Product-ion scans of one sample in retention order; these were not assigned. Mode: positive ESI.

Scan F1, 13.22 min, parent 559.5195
-----
(87.047,1%)
(457.264,1%)
(459.290,1%)
(515.324,2%)
(546.253,1%)
(556.375,2%)
(556.532,1%)
(557.375,1%)
(557.444,1%)
(559.519,100%)
-----

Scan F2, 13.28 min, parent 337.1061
-----
(135.972,6%)
(136.007,6%)
(193.128,6%)
(202.984,10%)
(267.970,6%)
(296.340,7%)
(329.971,9%)
(335.146,8%)
(335.193,9%)
(337.107,100%)
-----

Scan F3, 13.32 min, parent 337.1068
-----
(86.875,9%)
(94.039,8%)
(135.002,8%)
(153.167,13%)
(195.101,8%)
(233.139,8%)
(279.121,9%)
(291.231,8%)
(335.147,8%)
(337.107,100%)
-----

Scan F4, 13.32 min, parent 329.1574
-----
(90.983,43%)
(135.001,46%)
(214.806,43%)
(225.113,39%)
(240.009,46%)
(252.998,37%)
(265.845,50%)
(283.150,100%)
(286.314,82%)
(327.241,57%)
-----

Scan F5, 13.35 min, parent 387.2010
-----
(140.064,6%)
(220.162,8%)
(250.909,11%)
(255.853,11%)
(318.230,7%)
(341.195,26%)
(342.196,7%)
(345.198,6%)
(385.260,55%)
(387.204,100%)
-----

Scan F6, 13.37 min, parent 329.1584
-----
(158.969,14%)
(246.879,14%)
(250.187,11%)
(261.901,14%)
(263.897,21%)
(281.908,15%)
(286.997,17%)
(327.253,15%)
(327.400,14%)
(329.159,100%)
-----

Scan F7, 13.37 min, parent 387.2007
-----
(90.978,4%)
(148.124,5%)
(169.016,5%)
(169.045,4%)
(218.850,4%)
(300.264,8%)
(341.188,6%)
(385.168,6%)
(385.256,33%)
(387.199,100%)
-----

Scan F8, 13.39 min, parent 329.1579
-----
(158.965,32%)
(217.885,23%)
(245.876,14%)
(264.896,15%)
(280.924,20%)
(281.894,18%)
(283.159,19%)
(286.907,15%)
(327.247,19%)
(329.162,100%)
-----

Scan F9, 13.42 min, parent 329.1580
-----
(90.977,15%)
(117.964,9%)
(153.131,10%)
(211.095,9%)
(230.891,9%)
(263.890,17%)
(265.884,16%)
(271.965,8%)
(283.153,16%)
(329.159,100%)
-----

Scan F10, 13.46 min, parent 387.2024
-----
(90.973,9%)
(283.152,9%)
(317.211,5%)
(338.363,7%)
(341.192,12%)
(381.099,8%)
(385.197,8%)
(385.259,77%)
(385.298,9%)
(387.201,100%)
-----

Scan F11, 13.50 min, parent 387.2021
-----
(177.110,4%)
(205.915,5%)
(216.923,5%)
(290.716,6%)
(341.187,6%)
(381.312,5%)
(385.142,9%)
(385.256,25%)
(385.294,23%)
(387.201,100%)
-----

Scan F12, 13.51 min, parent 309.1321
-----
(208.073,9%)
(220.204,11%)
(240.977,6%)
(242.917,7%)
(249.104,6%)
(268.219,6%)
(269.000,6%)
(270.313,6%)
(307.189,9%)
(309.134,100%)
-----

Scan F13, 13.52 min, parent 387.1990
-----
(135.974,11%)
(218.919,17%)
(283.151,16%)
(339.212,13%)
(361.966,16%)
(363.972,11%)
(384.290,16%)
(385.204,12%)
(385.260,100%)
(385.284,78%)
-----

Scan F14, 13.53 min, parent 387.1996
-----
(82.945,5%)
(304.983,7%)
(306.354,6%)
(319.287,8%)
(341.191,22%)
(342.205,5%)
(361.139,6%)
(385.210,8%)
(385.256,48%)
(387.204,100%)
-----

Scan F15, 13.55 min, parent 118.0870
-----
(98.950,6%)
(118.088,100%)
-----

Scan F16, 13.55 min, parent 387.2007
-----
(115.963,7%)
(207.089,7%)
(216.928,9%)
(218.917,10%)
(340.019,7%)
(341.191,14%)
(385.205,9%)
(385.259,46%)
(385.299,19%)
(387.202,100%)
-----

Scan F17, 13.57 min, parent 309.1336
-----
(97.106,23%)
(140.962,7%)
(193.077,8%)
(201.105,11%)
(251.239,6%)
(252.918,6%)
(261.741,8%)
(309.135,100%)
-----

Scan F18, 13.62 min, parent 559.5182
-----
(87.046,2%)
(177.126,2%)
(227.030,1%)
(235.164,4%)
(282.280,1%)
(295.163,1%)
(363.363,1%)
(515.313,3%)
(556.362,1%)
(559.518,100%)
-----

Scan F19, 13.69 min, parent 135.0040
-----
(133.972,19%)
(135.002,100%)
(135.090,18%)
-----

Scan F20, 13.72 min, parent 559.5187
-----
(135.974,1%)
(145.091,2%)
(238.921,1%)
(295.032,1%)
(400.070,2%)
(445.001,1%)
(457.284,1%)
(556.366,2%)
(557.423,2%)
(559.518,100%)
-----

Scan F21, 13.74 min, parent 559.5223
-----
(233.125,2%)
(276.843,2%)
(377.951,2%)
(426.987,2%)
(473.515,2%)
(515.318,2%)
(556.421,3%)
(557.393,5%)
(557.426,3%)
(559.516,100%)
-----

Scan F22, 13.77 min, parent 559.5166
-----
(87.046,3%)
(226.950,2%)
(311.297,2%)
(515.317,2%)
(516.343,2%)
(556.377,2%)
(556.406,3%)
(556.490,2%)
(557.387,3%)
(559.522,100%)
-----

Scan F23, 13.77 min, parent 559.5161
-----
(87.047,2%)
(169.906,2%)
(253.147,2%)
(415.318,2%)
(488.976,2%)
(515.309,5%)
(556.364,2%)
(557.355,2%)
(557.513,2%)
(559.518,100%)
-----

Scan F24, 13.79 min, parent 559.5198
-----
(87.049,3%)
(105.068,2%)
(167.011,2%)
(353.233,2%)
(388.117,2%)
(515.317,5%)
(556.367,2%)
(557.023,2%)
(557.588,2%)
(559.515,100%)
-----

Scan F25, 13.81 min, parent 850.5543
-----
(146.983,47%)
(577.526,18%)
(599.505,24%)
(671.494,26%)
(723.490,27%)
(724.506,23%)
(782.563,100%)
(783.569,40%)
(791.545,16%)
(795.496,13%)
-----

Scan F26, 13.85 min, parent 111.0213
-----
(84.000,16%)
(88.004,32%)
(96.970,42%)
(97.011,30%)
(106.016,100%)
(109.021,34%)
-----

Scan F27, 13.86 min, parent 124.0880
-----
(123.054,4%)
(123.091,17%)
(123.964,5%)
(124.088,100%)
-----

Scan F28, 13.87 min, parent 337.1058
-----
(111.109,7%)
(135.003,8%)
(234.155,7%)
(268.096,11%)
(270.980,14%)
(290.879,7%)
(321.005,8%)
(335.114,9%)
(335.227,13%)
(337.110,100%)
-----

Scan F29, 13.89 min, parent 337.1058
-----
(90.976,5%)
(99.072,5%)
(200.980,7%)
(236.143,6%)
(265.025,7%)
(269.000,6%)
(270.977,5%)
(322.152,7%)
(335.216,13%)
(337.110,100%)
-----

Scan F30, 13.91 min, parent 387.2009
-----
(131.072,9%)
(162.998,7%)
(271.097,8%)
(299.975,6%)
(341.189,8%)
(347.220,8%)
(385.216,13%)
(385.253,51%)
(385.289,20%)
(387.204,100%)
-----

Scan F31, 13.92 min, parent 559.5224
-----
(87.043,4%)
(206.162,3%)
(216.914,2%)
(226.953,2%)
(379.189,2%)
(515.318,3%)
(516.004,2%)
(556.407,2%)
(557.516,2%)
(559.520,100%)
-----

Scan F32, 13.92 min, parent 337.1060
-----
(127.141,7%)
(133.090,13%)
(135.001,10%)
(137.055,9%)
(178.111,8%)
(296.343,9%)
(298.940,9%)
(319.251,9%)
(335.220,19%)
(337.105,100%)
-----

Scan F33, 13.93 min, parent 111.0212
-----
(88.003,28%)
(97.009,100%)
(98.009,31%)
(106.016,70%)
-----

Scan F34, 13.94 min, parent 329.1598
-----
(90.976,22%)
(128.998,7%)
(158.959,13%)
(217.880,6%)
(260.949,6%)
(263.898,15%)
(267.235,6%)
(284.157,11%)
(304.996,6%)
(329.159,100%)
-----

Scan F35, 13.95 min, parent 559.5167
-----
(284.273,2%)
(308.848,2%)
(319.031,2%)
(319.212,2%)
(426.427,2%)
(455.451,2%)
(515.326,8%)
(529.011,2%)
(556.562,2%)
(559.519,100%)
-----

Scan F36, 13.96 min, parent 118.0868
-----
(111.970,9%)
(118.088,100%)
-----

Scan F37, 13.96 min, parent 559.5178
-----
(87.045,4%)
(147.094,2%)
(242.287,3%)
(307.996,2%)
(471.461,2%)
(498.986,2%)
(515.310,4%)
(556.885,3%)
(557.368,2%)
(559.519,100%)
-----

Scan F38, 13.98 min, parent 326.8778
-----
(90.978,100%)
(158.966,61%)
(260.900,27%)
(260.949,33%)
(261.142,30%)
(262.902,55%)
(263.894,52%)
(270.125,31%)
(279.924,30%)
(283.158,24%)
-----

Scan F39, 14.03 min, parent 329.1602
-----
(90.978,7%)
(135.009,10%)
(158.967,16%)
(265.866,7%)
(265.885,7%)
(281.902,12%)
(281.957,7%)
(287.000,7%)
(327.321,9%)
(329.161,100%)
-----

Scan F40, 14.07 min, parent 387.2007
-----
(167.042,4%)
(169.022,5%)
(184.893,4%)
(243.063,4%)
(283.156,4%)
(341.197,11%)
(344.051,4%)
(374.735,6%)
(385.260,40%)
(387.201,100%)
-----

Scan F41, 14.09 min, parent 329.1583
-----
(158.964,16%)
(190.968,15%)
(244.147,11%)
(255.902,10%)
(263.888,17%)
(266.986,10%)
(283.138,13%)
(295.224,10%)
(327.253,10%)
(329.159,100%)
-----

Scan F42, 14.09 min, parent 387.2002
-----
(80.948,4%)
(90.977,4%)
(135.003,4%)
(216.921,7%)
(279.072,5%)
(341.197,6%)
(368.253,5%)
(385.217,10%)
(385.259,44%)
(387.203,100%)
-----

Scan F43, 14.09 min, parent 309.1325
-----
(106.064,14%)
(106.955,17%)
(123.091,13%)
(138.017,13%)
(174.053,10%)
(185.055,8%)
(201.108,9%)
(249.039,8%)
(269.081,10%)
(309.134,100%)
-----

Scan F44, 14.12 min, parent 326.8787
-----
(90.978,100%)
(116.973,21%)
(158.967,57%)
(251.909,24%)
(263.895,29%)
(277.904,19%)
(279.896,22%)
(281.900,29%)
(282.291,31%)
(325.330,23%)
-----

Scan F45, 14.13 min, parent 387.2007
-----
(80.947,10%)
(91.976,5%)
(184.987,5%)
(213.110,5%)
(216.919,8%)
(285.130,5%)
(304.989,5%)
(341.197,12%)
(385.257,51%)
(387.200,100%)
-----

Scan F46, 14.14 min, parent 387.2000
-----
(82.946,5%)
(90.974,5%)
(135.076,4%)
(184.911,5%)
(191.040,6%)
(262.919,4%)
(342.196,5%)
(345.007,4%)
(385.261,31%)
(387.198,100%)
-----

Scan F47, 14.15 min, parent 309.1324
-----
(80.946,7%)
(135.004,8%)
(140.902,14%)
(185.135,8%)
(226.960,11%)
(261.146,7%)
(297.797,16%)
(307.204,6%)
(307.288,11%)
(309.133,100%)
-----

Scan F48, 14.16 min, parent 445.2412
-----
(82.944,5%)
(213.019,5%)
(216.925,7%)
(293.203,6%)
(301.147,5%)
(399.206,6%)
(413.190,5%)
(443.300,23%)
(443.338,16%)
(445.241,100%)
-----

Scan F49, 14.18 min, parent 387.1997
-----
(90.978,8%)
(135.009,6%)
(215.033,7%)
(216.938,7%)
(279.088,7%)
(320.184,6%)
(341.201,11%)
(385.262,28%)
(385.279,33%)
(387.202,100%)
-----

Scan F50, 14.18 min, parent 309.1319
-----
(80.948,13%)
(82.945,14%)
(116.884,16%)
(241.095,15%)
(306.216,19%)
(307.108,13%)
(307.160,10%)
(307.197,12%)
(307.266,15%)
(309.130,100%)
-----

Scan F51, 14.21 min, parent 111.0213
-----
(89.005,69%)
(97.009,100%)
(109.022,60%)
(111.025,76%)
-----

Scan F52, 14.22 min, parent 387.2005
-----
(80.946,4%)
(99.080,5%)
(140.983,5%)
(149.024,4%)
(305.986,5%)
(341.197,9%)
(367.296,4%)
(385.124,5%)
(385.259,44%)
(387.201,100%)
-----

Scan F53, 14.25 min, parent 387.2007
-----
(80.949,5%)
(135.063,4%)
(260.907,5%)
(322.979,5%)
(337.117,5%)
(341.196,15%)
(346.950,5%)
(385.190,4%)
(385.255,36%)
(387.200,100%)
-----

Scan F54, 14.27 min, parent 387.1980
-----
(80.951,7%)
(135.002,9%)
(190.971,9%)
(254.987,8%)
(296.877,11%)
(341.148,8%)
(341.200,16%)
(385.256,36%)
(385.292,32%)
(387.200,100%)
-----

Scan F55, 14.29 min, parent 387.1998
-----
(80.950,18%)
(137.009,6%)
(214.008,7%)
(319.010,7%)
(322.250,7%)
(341.192,7%)
(366.992,7%)
(385.122,7%)
(385.259,42%)
(387.199,100%)
-----

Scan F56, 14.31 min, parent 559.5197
-----
(203.135,3%)
(209.111,2%)
(253.140,2%)
(515.326,5%)
(516.330,5%)
(518.948,3%)
(539.338,3%)
(557.358,3%)
(557.399,3%)
(559.520,100%)
-----

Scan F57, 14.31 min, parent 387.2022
-----
(135.006,16%)
(148.039,8%)
(158.962,12%)
(184.889,13%)
(318.990,12%)
(341.203,10%)
(342.199,13%)
(382.223,12%)
(385.261,57%)
(387.201,100%)
-----

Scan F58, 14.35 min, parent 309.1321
-----
(90.977,23%)
(172.077,10%)
(184.002,11%)
(192.136,12%)
(229.047,10%)
(240.959,12%)
(285.001,14%)
(307.150,9%)
(307.225,11%)
(309.128,100%)
-----

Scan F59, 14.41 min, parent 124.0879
-----
(83.061,1%)
(124.088,100%)
-----

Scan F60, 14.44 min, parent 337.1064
-----
(134.024,13%)
(169.984,13%)
(202.987,11%)
(211.071,10%)
(269.004,11%)
(269.062,10%)
(270.980,13%)
(335.224,14%)
(335.323,14%)
(337.102,100%)
-----

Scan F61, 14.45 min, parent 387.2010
-----
(120.992,6%)
(174.058,6%)
(184.885,7%)
(216.921,5%)
(218.927,4%)
(283.157,4%)
(339.343,4%)
(341.194,19%)
(385.263,46%)
(387.202,100%)
-----

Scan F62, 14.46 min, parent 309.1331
-----
(107.966,9%)
(132.895,12%)
(140.896,13%)
(190.903,12%)
(229.914,21%)
(239.149,10%)
(240.897,10%)
(269.300,12%)
(304.107,10%)
(309.133,100%)
-----

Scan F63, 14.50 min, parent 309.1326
-----
(90.972,12%)
(106.950,9%)
(113.130,10%)
(158.964,9%)
(167.084,16%)
(185.888,10%)
(255.972,11%)
(268.993,10%)
(307.205,11%)
(309.133,100%)
-----

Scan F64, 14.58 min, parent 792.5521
-----
(184.074,51%)
(605.546,15%)
(606.556,16%)
(649.519,19%)
(651.535,100%)
(652.539,43%)
(653.552,31%)
(747.494,12%)
(790.539,69%)
(792.549,82%)
-----

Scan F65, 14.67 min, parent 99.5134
-----
(74.932,11%)
(79.000,14%)
(83.999,12%)
(88.005,44%)
(97.011,100%)
(98.008,25%)
-----

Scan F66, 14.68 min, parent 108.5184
-----
(78.997,11%)
(87.005,10%)
(87.120,9%)
(88.006,22%)
(95.012,11%)
(96.010,37%)
(97.011,22%)
(97.943,7%)
(98.015,100%)
(106.017,27%)
-----

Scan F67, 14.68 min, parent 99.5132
-----
(74.939,2%)
(83.009,3%)
(87.001,2%)
(87.974,3%)
(88.005,22%)
(89.009,4%)
(93.002,3%)
(96.011,6%)
(97.011,100%)
(98.008,30%)
-----

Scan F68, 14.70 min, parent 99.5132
-----
(76.936,2%)
(78.001,4%)
(87.005,26%)
(88.005,20%)
(90.947,4%)
(96.010,20%)
(96.124,3%)
(97.011,100%)
(97.988,3%)
(98.006,10%)
-----

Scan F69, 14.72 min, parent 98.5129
-----
(75.000,3%)
(78.998,3%)
(84.948,4%)
(86.008,13%)
(86.026,3%)
(87.005,100%)
(88.006,6%)
(90.011,3%)
(96.010,97%)
(97.011,40%)
-----

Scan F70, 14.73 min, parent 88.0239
-----
(86.007,100%)
-----

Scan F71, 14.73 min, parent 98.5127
-----
(74.932,3%)
(75.886,3%)
(86.006,9%)
(87.005,62%)
(88.005,10%)
(88.022,3%)
(94.088,3%)
(95.011,4%)
(96.010,100%)
(97.010,30%)
-----

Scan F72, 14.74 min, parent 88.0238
-----
(78.001,100%)
(86.008,95%)
-----

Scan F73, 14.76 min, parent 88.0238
-----
(77.999,41%)
(84.002,22%)
(86.008,100%)
-----

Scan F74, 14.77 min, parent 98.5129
-----
(77.999,7%)
(79.019,1%)
(86.009,4%)
(87.005,79%)
(87.124,1%)
(90.009,4%)
(90.948,6%)
(95.012,6%)
(96.010,100%)
(97.010,12%)
-----

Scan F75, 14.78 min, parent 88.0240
-----
(77.999,32%)
(85.006,20%)
(86.007,100%)
-----

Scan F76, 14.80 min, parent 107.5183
-----
(86.007,100%)
(86.989,16%)
(87.006,20%)
(90.948,10%)
(95.011,73%)
(95.032,18%)
(96.010,94%)
(98.012,12%)
(99.017,15%)
(104.018,16%)
-----

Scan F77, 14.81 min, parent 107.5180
-----
(82.981,9%)
(86.007,100%)
(87.003,45%)
(95.012,60%)
(98.012,22%)
(99.011,17%)
(104.019,15%)
(105.014,39%)
-----

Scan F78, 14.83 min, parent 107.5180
-----
(77.002,14%)
(85.010,25%)
(86.005,87%)
(87.004,100%)
(93.021,47%)
(95.011,28%)
(96.008,97%)
(104.018,22%)
-----

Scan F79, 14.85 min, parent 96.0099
-----
(84.016,18%)
(86.007,68%)
(87.006,100%)
(89.950,16%)
(96.010,52%)
-----

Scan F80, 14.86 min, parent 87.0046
-----
(84.013,24%)
(87.006,100%)
-----

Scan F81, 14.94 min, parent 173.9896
-----
(84.959,26%)
(113.966,14%)
(131.931,16%)
(132.007,24%)
(146.998,19%)
(149.939,45%)
(150.015,100%)
(151.946,14%)
(151.980,21%)
(169.953,15%)
-----

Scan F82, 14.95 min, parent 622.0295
-----
(248.970,6%)
(274.935,5%)
(285.955,6%)
(287.947,9%)
(289.945,15%)
(329.954,6%)
(331.960,10%)
(393.971,6%)
(475.997,8%)
(622.029,100%)
-----

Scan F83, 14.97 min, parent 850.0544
-----
(138.081,15%)
(319.936,17%)
(452.944,19%)
(543.973,16%)
(564.170,13%)
(675.973,13%)
(685.918,13%)
(751.968,14%)
(758.325,16%)
(807.994,100%)
-----

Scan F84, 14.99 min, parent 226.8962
-----
(94.965,17%)
(113.966,23%)
(114.973,23%)
(128.954,24%)
(163.941,60%)
(179.960,17%)
(181.953,84%)
(184.925,18%)
(186.957,100%)
(204.966,77%)
-----

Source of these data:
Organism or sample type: Mus musculus
Mass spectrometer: Bruker impact HD (Q-TOF)
Time: embryonic day 17.5
Material: fetal brain
Dataset: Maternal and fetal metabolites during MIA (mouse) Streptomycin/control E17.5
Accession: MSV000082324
